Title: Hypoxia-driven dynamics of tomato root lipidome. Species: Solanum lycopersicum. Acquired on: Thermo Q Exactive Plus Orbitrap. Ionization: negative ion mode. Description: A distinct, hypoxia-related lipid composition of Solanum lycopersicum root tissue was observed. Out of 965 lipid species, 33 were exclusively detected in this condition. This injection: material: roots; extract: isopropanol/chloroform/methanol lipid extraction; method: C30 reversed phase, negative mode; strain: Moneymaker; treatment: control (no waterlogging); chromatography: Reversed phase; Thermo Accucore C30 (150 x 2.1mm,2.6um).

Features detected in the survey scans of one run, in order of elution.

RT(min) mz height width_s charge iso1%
26.05 142.9277 2.3e5 57 - -
26.05 112.9882 2.2e5 344 - -
26.05 114.9884 1.5e5 43 - -
26.05 103.0385 1.5e5 42 - -
26.05 201.8583 7.5e4 10 - -
26.05 901.7133 7.2e4 5 1 49
26.05 134.9204 6.6e4 25 - -
26.07 116.9196 5.6e5 4 - -
26.07 113.0231 2.2e5 8 - -
26.07 138.0183 1.7e5 35 - -
26.09 112.9808 1.9e5 10 - -
26.09 239.0593 8.2e4 5 - -
26.12 211.8500 6.9e4 26 - -
26.17 214.8508 8.2e4 22 - -
26.19 117.9349 4.7e5 9 - -
26.21 117.9176 1.5e5 63 - -
26.21 176.9122 6.2e4 37 - -
26.22 160.9172 3.0e5 23 - -
26.22 200.8580 2.5e5 36 - -
26.22 336.8554 2.3e5 32 1 12
26.22 112.9798 2.1e5 6 - -
26.22 259.9004 1.8e5 19 - -
26.22 334.8545 1.6e5 32 - -
26.22 333.8557 1.6e5 32 - -
26.22 274.8956 9.5e4 17 - -
26.22 256.9061 8.0e4 23 - -
26.24 927.7291 1.7e5 10 1 60
26.26 669.6190 2.7e5 8 1 47
26.26 330.8568 1.4e5 32 1 15
26.27 112.9803 2.0e5 10 - -
26.27 112.9456 1.9e5 6 - -
26.27 335.8558 1.1e5 33 - -
26.28 214.8458 6.6e4 27 - -
26.31 112.9448 2.0e5 7 - -
26.31 208.8480 9.7e4 39 - -
26.32 915.7291 2.1e5 5 1 63
26.33 239.0594 1.1e5 5 - -
26.33 313.0785 6.5e4 4 - -
26.35 116.9196 4.5e5 3 - -
26.42 118.9227 2.6e5 40 - -
26.42 112.9801 2.3e5 15 - -
26.42 112.9805 2.1e5 20 - -
26.42 112.9455 2.1e5 5 - -
26.42 113.0239 1.4e5 11 - -
26.47 294.9501 4.6e5 13 1 12
26.47 280.8981 3.6e5 12 - -
26.47 927.7291 1.5e5 6 1 88
26.47 249.9635 1.4e5 10 - -
26.47 241.8561 8.8e4 13 - -
26.47 243.8532 6.7e4 12 - -
26.47 234.9234 6.5e4 12 - -
26.47 226.9627 6.3e4 22 - -
26.49 146.9647 1.2e5 10 - -
26.49 163.8392 1.2e5 9 - -
26.49 165.8362 9.1e4 10 - -
26.49 236.0825 8.4e4 14 - -
26.49 292.8676 7.8e4 15 - -
26.51 116.9196 3.8e5 7 - -
26.51 190.8584 9.0e4 12 - -
26.54 221.8782 2.0e5 11 - -
26.54 313.0784 1.1e5 6 - -
26.54 170.8322 9.4e4 10 - -
26.54 184.8889 9.4e4 12 - -
26.54 293.0489 8.0e4 9 - -
26.54 160.8915 7.7e4 12 - -
26.54 192.8556 7.5e4 11 - -
26.54 195.0242 7.4e4 10 - -
26.54 196.8781 6.8e4 11 - -
26.57 239.0593 1.6e5 6 - -
26.57 154.9724 1.2e5 12 - -
26.57 192.8895 6.4e4 10 - -
26.57 165.0398 6.4e4 6 - -
26.57 168.8351 6.3e4 11 - -
26.61 116.9196 3.3e5 5 - -
26.62 113.0230 2.1e5 13 - -
26.62 112.9442 1.0e5 12 - -
26.64 683.6344 1.3e5 5 1 55
26.66 116.9197 3.5e5 3 - -
26.67 915.7292 3.0e5 5 1 70
26.68 112.9454 1.9e5 5 - -
26.71 112.9802 2.0e5 19 - -
26.71 158.9897 9.0e4 7 - -
26.71 112.9975 6.4e4 15 - -
26.74 313.0785 7.0e4 5 - -
26.76 929.7448 9.7e4 7 - -
26.76 239.0593 9.6e4 5 - -
26.77 112.9804 1.8e5 16 - -
26.80 280.8981 4.6e5 7 - -
26.80 249.9635 1.6e5 7 - -
26.80 241.8561 1.3e5 7 - -
26.80 146.9647 1.3e5 6 - -
26.80 243.9527 1.0e5 7 - -
26.80 154.9725 9.8e4 8 - -
26.80 234.9234 8.5e4 7 - -
26.80 195.0242 7.6e4 7 - -
26.80 163.8391 7.5e4 5 - -
26.80 348.8853 6.5e4 5 - -
26.82 117.9349 4.0e5 4 - -
26.84 112.9449 1.8e5 7 - -
26.86 113.0221 1.7e5 4 - -
26.87 941.7444 4.0e5 6 1 61
26.87 116.9197 3.7e5 3 - -
26.90 113.0231 2.1e5 15 - -
26.91 929.7445 1.2e5 5 1 58
26.92 112.9807 1.8e5 4 - -
26.94 117.9349 4.7e5 7 - -
26.96 114.9884 1.5e5 28 - -
26.96 317.0055 1.4e5 9 - -
26.98 112.9456 2.1e5 7 - -
26.98 112.9801 2.0e5 21 - -
26.98 158.9898 9.6e4 373 - -
26.98 274.8957 7.9e4 14 - -
26.98 338.8574 7.0e4 24 - -
27.00 697.6500 4.6e5 4 1 51
27.02 955.7602 4.4e5 8 1 64
27.02 112.9807 1.6e5 7 - -
27.05 163.8391 8.7e4 7 - -
27.05 165.8362 7.0e4 7 - -
27.07 929.7447 1.8e5 5 1 62
27.07 146.9647 1.3e5 9 - -
27.09 239.0594 1.2e5 5 - -
27.09 313.0783 7.2e4 5 - -
27.12 146.9222 8.9e4 28 - -
27.14 943.7602 4.3e5 5 1 73
27.14 112.9450 1.8e5 11 - -
27.14 112.9798 1.8e5 4 - -
27.19 112.9803 1.9e5 6 - -
27.19 114.9884 1.5e5 16 - -
27.20 116.9194 5.1e5 46 - -
27.23 239.0593 9.2e4 5 - -
27.24 955.7601 3.2e5 6 1 61
27.28 241.8561 1.5e5 21 - -
27.28 943.7602 1.0e5 6 - -
27.30 280.8981 3.8e5 13 - -
27.30 384.9351 1.5e5 10 - -
27.30 348.8855 1.1e5 7 - -
27.30 295.9502 6.4e4 22 - -
27.32 112.9800 1.9e5 18 - -
27.32 711.6659 1.1e5 7 1 41
27.36 239.0594 8.8e4 6 - -
27.41 943.7603 3.4e5 5 1 59
27.44 113.0235 2.1e5 8 - -
27.48 957.7759 2.9e5 5 1 71
27.48 313.0784 6.4e4 4 - -
27.57 969.7759 4.2e5 5 1 61
27.57 146.9222 7.3e4 51 - -
27.59 239.0593 9.1e4 5 - -
27.61 725.6817 2.6e5 6 1 65
27.63 112.9803 1.9e5 38 - -
27.65 113.0229 2.1e5 6 - -
27.65 112.9444 1.6e5 11 - -
27.66 117.9349 3.7e5 16 - -
27.69 983.7915 2.3e5 8 1 69
27.77 112.9450 2.1e5 55 - -
27.80 971.7917 4.5e5 6 1 65
27.80 112.9804 2.1e5 31 - -
27.82 113.0226 2.2e5 8 - -
27.82 397.8885 1.5e5 125 - -
27.88 112.9465 1.2e5 11 - -
27.88 739.6971 9.5e4 6 1 60
27.93 116.9197 4.7e5 8 - -
27.98 997.8072 1.9e5 5 1 49
28.01 113.0226 2.4e5 16 - -
28.03 112.9803 2.3e5 38 - -
28.03 112.9803 2.2e5 51 - -
28.09 302.9537 7.3e4 104 - -
28.14 753.7130 1.1e5 6 1 65
28.16 116.9194 5.6e5 130 - -
28.16 228.9053 4.2e5 204 - -
28.16 214.9086 1.2e5 116 - -
28.16 329.9013 6.8e4 90 - -
28.19 117.9349 4.6e5 91 - -
28.19 154.9725 2.6e5 116 - -
28.19 234.9235 2.0e5 119 - -
28.19 184.8889 8.9e4 44 1 20
28.19 281.8980 7.3e4 64 - -
28.19 296.8929 6.6e4 87 - -
28.22 113.0235 1.9e5 8 - -
28.22 187.8879 9.7e4 66 - -
28.22 226.9627 8.3e4 73 - -
28.25 219.8781 3.1e5 42 - -
28.25 165.8363 2.5e5 11 - -
28.25 170.8322 2.3e5 57 - -
28.25 195.0242 1.8e5 117 - -
28.25 293.0490 1.5e5 11 - -
28.25 144.0266 1.3e5 75 - -
28.25 264.9343 1.1e5 24 - -
28.25 129.9744 9.7e4 10 - -
28.25 160.8915 9.2e4 42 - -
28.25 251.8850 7.9e4 16 - -
28.25 189.8881 7.4e4 32 - -
28.25 196.8781 7.0e4 139 - -
28.25 316.9475 7.0e4 11 - -
28.25 292.9559 6.8e4 14 - -
28.25 164.8943 6.5e4 18 - -
28.27 213.9100 3.9e5 145 1 13
28.27 243.9528 2.0e5 30 - -
28.27 188.8869 1.1e5 18 - -
28.30 270.8699 6.9e4 108 - -
28.33 520.9097 7.1e4 23 - -
28.35 248.8492 1.4e5 125 - -
28.35 246.8522 1.3e5 142 - -
28.38 112.9463 1.5e5 10 - -
28.43 317.0056 2.6e5 124 - -
28.43 172.8292 1.0e5 74 - -
28.43 236.9206 7.8e4 26 - -
28.46 210.9157 1.9e5 142 - -
28.46 321.8695 1.2e5 135 - -
28.49 145.0494 2.7e5 282 - -
28.49 348.8855 1.8e5 104 - -
28.68 146.9647 2.9e5 25 - -
28.68 243.8532 2.7e5 75 - -
28.68 190.8585 2.0e5 60 - -
28.68 168.8352 1.3e5 75 - -
28.68 170.9431 1.2e5 24 - -
28.68 285.0314 1.2e5 100 - -
28.70 268.8755 1.3e5 116 - -
28.73 272.0193 1.4e5 280 - -
28.73 455.8474 1.1e5 98 - -
28.76 319.8725 4.3e5 135 - -
28.76 113.0230 2.1e5 16 - -
28.76 112.9443 1.5e5 6 - -
28.76 250.8469 8.6e4 134 - -
28.78 250.9645 7.8e4 120 - -
28.81 241.8561 3.8e5 81 - -
28.81 163.8392 2.2e5 17 - -
28.81 192.8557 1.2e5 43 - -
29.07 112.9799 2.1e5 21 - -
29.07 112.9456 1.8e5 8 - -
29.14 113.0225 2.0e5 8 - -
29.14 396.8907 7.6e4 92 - -
29.19 112.9447 1.6e5 12 - -
29.26 336.8554 1.7e5 181 - -
29.29 112.9804 1.9e5 32 - -
29.29 333.8557 1.2e5 117 - -
29.32 135.8935 1.2e5 138 - -
29.38 113.0228 2.0e5 10 - -
29.43 113.0235 1.9e5 22 - -
29.43 433.3684 6.5e4 206 - -
29.48 136.8903 3.0e5 172 - -
29.48 112.9444 1.5e5 10 - -
29.51 113.0226 2.1e5 6 - -
29.53 121.0281 1.7e5 789 - -
29.55 138.0183 1.8e5 432 1 12
29.55 332.8547 6.9e4 197 - -
29.55 127.0387 6.7e4 609 - -
29.66 143.0701 6.8e4 504 - -
29.69 335.8559 9.2e4 154 - -
29.69 150.8884 8.6e4 99 - -
29.69 338.8574 8.1e4 130 - -
29.71 286.8652 2.3e5 599 - -
29.71 334.8546 1.2e5 181 - -
29.73 287.8660 3.9e5 559 - -
29.73 284.8669 3.3e5 614 - -
29.73 292.8677 2.3e5 523 - -
29.73 113.0228 2.1e5 7 - -
29.76 112.9464 1.1e5 15 - -
29.76 258.8755 8.6e4 347 - -
29.81 117.9349 3.2e5 137 - -
29.81 174.8599 1.4e5 146 - -
29.83 112.9802 2.0e5 37 - -
29.88 330.8568 1.1e5 187 - -
29.91 113.0228 2.2e5 19 - -
30.09 112.9804 1.9e5 47 - -
30.12 112.9804 1.9e5 26 - -
30.12 112.9448 1.9e5 24 - -
30.16 175.9802 7.7e4 233 - -
30.16 137.0344 7.5e4 636 - -
30.26 178.8580 1.3e5 156 - -
30.26 212.8450 1.2e5 7 - -
30.28 113.0228 2.2e5 8 - -
30.30 180.8585 2.0e5 161 - -
30.30 182.8605 7.9e4 132 - -
30.32 103.0385 1.8e5 232 - -
30.34 208.8480 4.6e5 148 - -
30.34 214.8509 4.0e5 128 - -
30.34 214.8458 2.9e5 174 - -
30.34 112.9804 1.7e5 16 - -
30.34 181.8365 1.6e5 89 - -
30.34 299.9189 1.5e5 210 1 15
30.34 216.8478 1.5e5 142 - -
30.34 113.0240 1.2e5 4 - -
30.34 176.8581 9.1e4 153 - -
30.37 100.9321 5.3e5 19 - -
30.37 211.8501 3.1e5 149 - -
30.37 112.9443 1.7e5 12 - -
30.37 179.8593 7.7e4 124 - -
30.37 182.8558 6.9e4 103 - -
30.41 213.8464 1.2e5 148 - -
30.42 137.0231 9.0e4 583 - -
30.44 112.9802 2.1e5 15 - -
30.44 113.0238 1.5e5 5 - -
30.46 112.9454 1.9e5 25 - -
30.46 243.7549 7.0e4 85 - -
30.46 190.8585 6.4e4 28 - -
30.49 179.8394 1.5e5 91 - -
30.53 112.9803 2.1e5 16 - -
30.57 113.0227 2.4e5 13 - -
30.58 211.8455 8.3e4 112 - -
30.60 193.8147 1.1e5 80 - -
30.64 241.7576 9.6e4 91 - -
30.64 165.0182 7.7e4 188 - -
30.65 194.0814 1.7e5 797 - -
30.67 319.8169 1.9e5 121 - -
30.69 112.9460 1.8e5 10 - -
30.69 321.8139 1.7e5 134 - -
30.69 160.8407 6.7e4 82 - -
30.69 239.7599 6.2e4 63 - -
30.72 100.9321 5.6e5 17 - -
30.72 112.9802 2.2e5 26 - -
30.72 113.0222 1.8e5 10 - -
30.72 177.8590 1.6e5 121 - -
30.75 112.9448 2.1e5 8 - -
30.77 277.8210 1.0e5 121 - -
30.81 162.8379 6.5e4 77 - -
30.85 113.0228 2.4e5 18 - -
30.92 212.8450 9.6e4 68 - -
31.02 112.9804 1.9e5 27 - -
31.03 275.8240 3.0e5 143 - -
31.05 112.9802 2.2e5 33 - -
31.05 113.0238 1.8e5 4 - -
31.05 232.9862 1.3e5 305 - -
31.11 112.9808 1.9e5 16 - -
31.11 113.0241 1.0e5 6 - -
31.17 273.8271 3.1e5 130 - -
31.22 113.0235 1.9e5 3 - -
31.24 112.9460 1.9e5 7 - -
31.42 100.9321 5.6e5 9 - -
31.42 112.9449 2.1e5 8 - -
31.45 101.9322 8.8e4 70 - -
31.52 113.0226 2.4e5 9 - -
31.55 112.9802 2.1e5 18 - -
31.57 113.0238 1.8e5 7 - -
31.57 103.0385 1.7e5 76 - -
31.57 112.9463 1.7e5 12 - -
31.59 112.9801 2.3e5 25 - -
31.65 289.8662 2.4e5 519 - -
31.84 300.0675 1.1e5 479 - -
31.89 227.9814 2.4e5 654 - -
31.89 112.9441 1.3e5 5 - -
31.91 288.8648 3.9e5 614 - -
31.91 113.0230 2.6e5 14 - -
31.91 323.0471 6.6e4 430 - -
31.97 116.9197 2.7e5 9 - -
32.01 113.0238 1.9e5 7 - -
32.05 112.9805 2.3e5 29 - -
32.06 112.9460 1.9e5 5 - -
32.07 150.8883 6.6e4 94 - -
32.17 112.9802 2.2e5 16 - -
32.23 112.9448 2.2e5 15 - -
32.23 112.9803 2.1e5 18 - -
32.23 122.0233 7.3e4 633 - -
32.26 113.0226 2.5e5 7 - -
32.33 112.9460 1.9e5 4 - -
32.35 113.0236 2.1e5 3 - -
32.38 112.9447 2.0e5 4 - -
32.43 117.9349 3.1e5 40 - -
32.46 112.9803 2.1e5 18 - -
32.46 113.0217 1.2e5 4 - -
32.48 113.0233 2.4e5 10 - -
32.50 150.8883 7.1e4 50 - -
32.50 348.8856 6.3e4 378 - -
32.56 112.9455 2.1e5 12 - -
32.56 113.0216 9.3e4 8 - -
32.66 112.9803 2.2e5 21 - -
32.70 112.9808 2.2e5 9 - -
32.71 112.9445 2.1e5 6 - -
32.75 113.0235 2.0e5 3 - -
32.85 112.9803 2.2e5 9 - -
32.86 113.0229 2.5e5 8 - -
32.86 112.9442 1.7e5 9 - -
32.88 103.0385 1.7e5 73 - -
32.91 112.9451 2.3e5 18 - -
32.91 113.0236 1.0e5 4 - -
32.91 101.9322 8.3e4 58 - -
32.99 117.9349 3.1e5 48 - -
33.07 103.0385 1.7e5 30 - -
33.12 112.9801 2.3e5 20 - -
33.12 101.9322 7.9e4 13 - -
33.17 368.9613 6.3e4 294 - -
33.20 112.9806 2.4e5 23 - -
33.20 113.0215 7.8e4 5 - -
33.26 112.9458 2.3e5 10 - -
33.27 113.0229 2.7e5 14 - -
33.27 114.9884 1.6e5 358 - -
33.30 113.0238 2.2e5 5 - -
33.38 112.9803 2.5e5 18 - -
33.40 112.9803 2.3e5 18 - -
33.40 160.8915 7.8e4 140 - -
33.47 112.9464 1.4e5 8 - -
33.50 113.0235 2.5e5 6 - -
33.52 112.9807 2.0e5 8 - -
33.53 100.9321 5.5e5 7 - -
33.54 112.9450 2.3e5 37 - -
33.67 113.0225 2.6e5 11 - -
33.68 112.9799 2.6e5 18 - -
33.70 134.8937 4.3e5 3 - -
33.78 112.9460 2.2e5 8 - -
33.83 215.0092 7.7e4 777 - -
33.86 119.1064 9.9e4 664 - -
